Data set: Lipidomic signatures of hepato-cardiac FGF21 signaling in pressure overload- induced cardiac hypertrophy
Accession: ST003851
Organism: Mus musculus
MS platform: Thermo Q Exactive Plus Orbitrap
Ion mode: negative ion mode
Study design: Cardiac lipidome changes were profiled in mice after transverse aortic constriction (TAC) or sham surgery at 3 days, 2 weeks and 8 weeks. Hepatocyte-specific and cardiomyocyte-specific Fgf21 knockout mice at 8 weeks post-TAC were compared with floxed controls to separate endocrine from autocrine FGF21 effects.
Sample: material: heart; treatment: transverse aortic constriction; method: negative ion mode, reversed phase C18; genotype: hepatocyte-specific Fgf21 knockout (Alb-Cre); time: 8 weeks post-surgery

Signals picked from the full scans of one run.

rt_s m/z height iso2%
416 904.5693 8.0e4 -
416 823.5511 7.0e4 -
416 166.0861 6.2e4 -
416 621.0381 6.1e4 -
417 950.5597 1.1e5 -
417 243.0773 1.1e5 -
417 984.5127 8.0e4 -
417 349.0132 6.8e4 -
417 171.0188 6.6e4 -
417 230.9882 6.5e4 -
417 477.0379 5.9e4 -
417 218.8772 1.0e5 -
417 197.0022 7.9e4 -
418 387.0269 8.9e4 -
418 832.5128 7.2e4 -
418 305.0230 7.1e4 -
418 164.9957 5.9e4 -
419 158.0810 4.3e5 -
419 437.0233 8.8e4 -
419 308.9978 7.7e4 -
419 224.9977 6.5e4 -
419 511.0402 6.2e4 -
420 913.4540 3.2e5 21
420 840.5766 2.4e5 -
420 912.4559 1.1e5 -
420 192.9884 8.9e4 -
420 199.8501 8.3e4 -
420 180.9883 7.3e4 -
420 245.0041 7.1e4 -
420 262.9949 7.0e4 -
421 940.4055 9.8e4 -
421 267.0062 7.4e4 -
421 880.4446 7.3e4 -
421 419.0330 7.2e4 -
421 162.9977 6.7e4 -
421 413.0259 6.5e4 -
421 207.0043 6.0e4 -
422 864.4500 3.8e5 27
422 839.6191 1.3e5 -
422 226.9943 8.4e4 -
422 497.0246 7.3e4 -
422 431.0161 6.9e4 -
422 559.0412 6.4e4 -
422 451.0392 6.3e4 -
422 367.0038 6.0e4 -
423 178.8576 2.0e5 -
423 942.4053 1.2e5 41
423 279.1716 9.4e4 -
423 939.4064 7.5e4 -
423 936.4065 6.5e4 -
423 152.9956 6.4e4 -
423 569.0241 6.0e4 -
424 353.0246 7.8e4 -
424 768.5375 6.3e4 -
424 625.0501 6.2e4 -
424 629.0252 6.1e4 -
425 787.5982 2.3e5 -
425 731.4884 1.9e5 -
425 543.0466 8.9e4 -
425 327.1806 6.7e4 -
425 332.8557 6.6e4 -
426 182.8605 1.6e5 -
426 911.5666 1.5e5 -
426 363.0287 7.9e4 -
426 207.8777 7.2e4 -
426 649.0321 6.2e4 -
427 178.8573 2.4e5 -
427 736.5512 1.2e5 -
427 890.4644 9.4e4 -
427 479.0339 8.1e4 -
427 214.8456 7.4e4 -
428 814.4338 3.5e5 -
428 896.4441 2.8e5 -
428 892.3892 1.6e5 -
428 948.4153 7.5e4 -
428 675.0471 6.7e4 -
428 481.0128 6.0e4 -
429 1462.0278 3.2e5 47
429 210.8476 1.4e5 -
429 174.9549 1.1e5 -
429 760.5288 8.1e4 -
429 889.3910 8.0e4 -
429 799.5492 9.2e4 -
429 751.5285 8.7e4 -
429 160.9725 8.2e4 -
429 445.0318 6.2e4 -
430 309.1743 9.9e4 -
430 599.0347 7.7e4 -
430 293.1792 6.6e4 -
431 815.5043 1.5e5 -
431 186.8869 1.5e5 -
431 745.8465 1.1e5 -
431 591.0478 7.7e4 -
432 747.1862 1.2e5 -
432 850.4471 8.4e4 -
432 845.4473 3.3e5 -
432 894.4445 2.9e5 -
432 897.4468 1.2e5 -
432 474.2862 8.1e4 -
432 463.0226 7.2e4 -
